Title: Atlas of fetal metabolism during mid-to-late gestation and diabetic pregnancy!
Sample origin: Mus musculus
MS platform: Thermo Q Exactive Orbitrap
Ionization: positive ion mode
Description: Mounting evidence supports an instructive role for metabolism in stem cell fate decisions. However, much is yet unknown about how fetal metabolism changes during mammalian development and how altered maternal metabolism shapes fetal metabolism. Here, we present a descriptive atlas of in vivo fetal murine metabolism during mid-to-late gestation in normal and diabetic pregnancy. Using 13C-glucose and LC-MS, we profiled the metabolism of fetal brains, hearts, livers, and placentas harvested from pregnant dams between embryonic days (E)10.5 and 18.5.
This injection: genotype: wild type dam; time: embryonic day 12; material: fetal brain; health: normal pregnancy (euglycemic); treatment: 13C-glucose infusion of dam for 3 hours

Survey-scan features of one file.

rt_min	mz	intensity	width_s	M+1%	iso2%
4.72	676.2040	2.5e4	19	-	-
4.77	186.1116	1.8e5	29	-	-
4.77	204.0826	1.3e5	32	-	-
4.77	193.1538	1.0e5	19	-	-
4.77	217.1170	8.0e4	39	-	-
4.77	119.1028	6.5e4	28	-	-
4.77	320.1798	6.3e4	29	-	-
4.77	87.0999	5.4e4	39	-	-
4.77	392.1459	4.7e4	39	-	-
4.77	102.0548	4.5e4	29	-	-
4.77	290.2672	2.7e4	68	-	-
4.82	286.0952	2.0e5	22	-	-
4.82	118.0783	1.8e5	35	-	-
4.82	164.0909	1.6e5	76	-	-
4.82	321.2000	1.5e5	22	-	-
4.82	150.0512	1.3e5	22	-	-
4.82	119.0924	8.4e4	32	-	-
4.82	194.0215	5.6e4	19	-	-
4.82	150.0328	4.5e4	28	-	-
4.82	338.1358	3.8e4	22	-	-
4.82	323.2064	3.3e4	19	-	-
4.82	172.0393	2.9e4	16	-	-
4.82	416.0255	2.5e4	42	-	-
4.82	97.9912	2.0e4	28	-	-
4.88	193.0939	1.5e5	74	-	-
4.88	291.0683	1.1e5	25	-	-
4.88	204.1642	5.5e4	25	-	-
4.88	236.0716	5.3e4	83	-	-
4.88	445.1621	5.2e4	77	-	-
4.88	307.0420	4.7e4	19	-	-
4.88	170.0414	3.7e4	22	-	-
4.88	155.0442	3.4e4	38	-	-
4.88	259.1022	2.9e4	29	-	-
4.88	532.2658	2.8e4	13	-	-
4.88	384.1412	2.8e4	13	-	-
4.93	269.0865	2.2e5	34	19	-
4.93	118.0928	2.1e5	25	-	-
4.93	118.0977	1.6e5	34	-	-
4.93	151.0571	1.4e5	25	-	-
4.93	118.0502	1.4e5	25	-	-
4.93	204.0466	1.3e5	39	-	-
4.93	150.0097	1.2e5	25	-	-
4.93	135.0270	7.3e4	25	-	-
4.93	209.0676	6.6e4	77	-	-
4.93	388.1875	6.0e4	34	-	-
4.93	201.0856	4.3e4	31	-	-
4.93	201.1950	4.2e4	22	-	-
4.93	171.1080	2.6e4	51	-	-
4.93	74.0967	1.8e4	157	-	-
4.98	150.0765	1.5e5	25	-	-
4.98	194.1167	1.3e5	236	-	-
4.98	243.0517	1.2e5	22	-	-
4.98	119.0158	1.2e5	25	-	-
4.98	176.1273	1.0e5	31	-	-
4.98	176.1385	1.0e5	28	-	-
4.98	118.1891	5.8e4	31	-	-
4.98	418.1366	5.1e4	19	-	-
4.98	288.1900	4.9e4	25	-	-
4.98	341.1337	3.7e4	16	-	-
4.98	249.0595	3.6e4	19	-	-
4.98	336.1745	2.0e4	18	-	-
5.03	136.0419	1.1e5	22	-	-
5.03	473.1753	7.7e4	22	-	-
5.03	423.1805	5.7e4	187	-	-
5.03	154.0714	5.4e4	25	-	-
5.03	375.2004	4.9e4	18	-	-
5.03	205.1060	4.1e4	18	-	-
5.03	405.1955	2.8e4	25	-	-
5.03	339.0569	2.7e4	12	-	-
5.03	317.1522	2.3e4	34	-	-
5.09	144.0800	9.4e4	25	-	-
5.09	159.0908	6.0e4	28	-	-
5.09	132.0857	5.6e4	12	-	-
5.09	382.1983	5.4e4	118	-	-
5.09	170.0592	4.6e4	25	-	-
5.09	372.1489	4.3e4	28	-	-
5.09	182.0474	3.9e4	22	-	-
5.09	252.1612	3.0e4	28	-	-
5.09	257.1230	3.0e4	16	-	-
5.14	146.0593	1.6e5	25	-	-
5.14	150.0791	1.2e5	28	-	-
5.14	118.0656	1.0e5	28	-	-
5.14	205.0811	1.0e5	28	-	-
5.14	184.0707	7.0e4	28	-	-
5.14	229.1533	5.1e4	31	-	-
5.14	106.0497	4.3e4	34	-	-
5.14	563.5471	3.5e4	28	-	-
5.14	308.1585	2.9e4	25	-	-
5.14	420.1951	2.5e4	34	-	-
5.14	174.1116	2.5e4	41	-	-
5.14	504.3208	2.3e4	28	-	-
5.14	252.1173	2.2e4	18	-	-
5.14	232.1166	2.1e4	41	-	-
5.19	213.1221	2.3e5	83	15	-
5.19	139.0494	1.8e5	28	-	-
5.19	261.1429	1.7e5	28	-	-
5.19	212.1293	1.1e5	19	-	-
5.19	245.0147	8.8e4	38	-	-
5.19	245.1594	7.6e4	28	-	-
5.19	212.0113	6.7e4	25	-	-
5.19	327.0061	6.7e4	50	-	-
5.19	301.0096	6.1e4	28	-	-
5.19	120.0650	5.8e4	73	-	-
5.19	195.0870	4.6e4	201	-	-
5.19	512.0965	3.9e4	19	-	-
5.19	406.1795	3.9e4	34	-	-
5.19	119.0701	3.8e4	31	-	-
5.19	656.1446	3.5e4	25	-	-
5.19	456.1011	2.9e4	35	-	-
5.19	236.1115	2.7e4	31	-	-
5.19	169.1215	2.6e4	54	-	-
5.19	443.2261	2.5e4	22	-	-
5.19	431.0622	2.3e4	13	-	-
5.19	200.9754	2.3e4	19	-	-
5.19	221.0908	2.2e4	19	-	-
5.19	401.2450	2.2e4	35	-	-
5.19	223.1275	2.1e4	22	-	-
5.19	509.0393	2.0e4	13	-	-
5.19	100.0756	1.9e4	54	-	-
5.19	101.0596	1.5e4	25	-	-
5.24	371.1555	8.7e4	22	-	-
5.24	295.1271	8.4e4	28	-	-
5.24	445.0586	7.5e4	22	-	-
5.24	239.0067	7.3e4	28	-	-
5.24	279.0280	7.1e4	22	-	-
5.24	147.0757	4.9e4	63	-	-
5.24	645.1028	3.9e4	19	-	-
5.24	261.0832	3.5e4	19	-	-
5.24	538.0924	2.8e4	28	-	-
5.24	501.0532	2.6e4	19	-	-
5.24	382.0902	2.6e4	16	-	-
5.24	412.1374	2.5e4	22	-	-
5.24	160.0597	2.4e4	28	-	-
5.24	123.0548	2.4e4	50	-	-
5.24	138.0371	2.3e4	22	-	-
5.24	134.1339	2.3e4	22	-	-
5.24	784.5780	2.2e4	22	-	-
5.24	224.1269	2.1e4	44	-	-
5.24	215.1378	1.8e4	48	-	-
5.24	667.0829	1.4e4	16	-	-
5.29	162.1116	3.8e4	38	-	-
5.29	201.0209	3.6e4	22	-	-
5.29	232.0931	3.5e4	16	-	-
5.29	322.0505	3.2e4	19	-	-
5.29	199.0625	2.8e4	22	-	-
5.29	134.1000	2.6e4	22	-	-
5.29	238.1271	2.6e4	25	-	-
5.29	191.1098	2.6e4	67	-	-
5.29	206.0655	2.4e4	60	-	-
5.29	135.0660	1.9e4	38	-	-
5.29	228.2310	1.8e4	28	-	-
5.29	169.1326	1.6e4	32	-	-
5.29	98.0964	1.6e4	25	-	-
5.29	128.0701	1.5e4	28	-	-
5.34	194.0473	1.5e5	28	-	-
5.34	212.1250	1.1e5	13	-	-
5.34	348.1396	1.0e5	19	-	-
5.34	444.1351	9.0e4	19	20	-
5.34	192.0856	7.4e4	31	-	-
5.34	266.1219	6.3e4	28	-	-
5.34	116.1068	6.0e4	31	-	-
5.34	278.1329	4.0e4	19	-	-
5.34	404.9827	2.2e4	31	-	-
5.34	154.1066	2.1e4	25	-	-
5.34	186.1479	2.1e4	38	-	-
5.34	141.1128	2.0e4	35	-	-
5.34	437.0401	1.9e4	12	-	-
5.34	202.1063	1.6e4	38	-	-
5.40	222.0959	1.8e5	32	8	-
5.40	212.0833	1.5e5	47	-	-
5.40	212.0853	1.3e5	54	-	-
5.40	455.1780	1.1e5	25	17	19
5.40	224.1116	1.1e5	32	-	-
5.40	158.0440	7.8e4	22	-	-
5.40	359.1824	6.9e4	25	-	-
5.40	212.1753	6.6e4	35	-	-
5.40	258.1181	4.3e4	25	-	-
5.40	212.1349	4.1e4	38	-	-
5.40	396.1060	3.5e4	16	-	-
5.40	422.1026	3.1e4	12	-	-
5.40	616.1725	2.9e4	96	-	-
5.40	282.0815	2.7e4	22	-	-
5.40	380.1890	2.4e4	57	-	-
5.40	246.1323	2.3e4	69	-	-
5.40	154.9894	2.3e4	32	-	-
5.40	234.0959	2.2e4	38	-	-
5.40	127.0497	1.9e4	22	-	-
5.40	284.2844	1.9e4	45	-	-
5.40	217.1535	1.7e4	19	-	-
5.40	230.1123	1.5e4	16	-	-
5.40	173.1161	1.4e4	29	-	-
5.40	180.1585	1.3e4	22	-	-
5.40	238.1786	1.2e4	32	-	-
5.45	487.1756	7.6e4	19	-	-
5.45	204.0857	6.2e4	41	-	-
5.45	216.0968	5.1e4	25	-	-
5.45	197.0523	5.0e4	28	-	-
5.45	218.1125	3.2e4	32	-	-
5.45	212.0773	2.9e4	25	-	-
5.45	104.0820	2.2e4	41	-	-
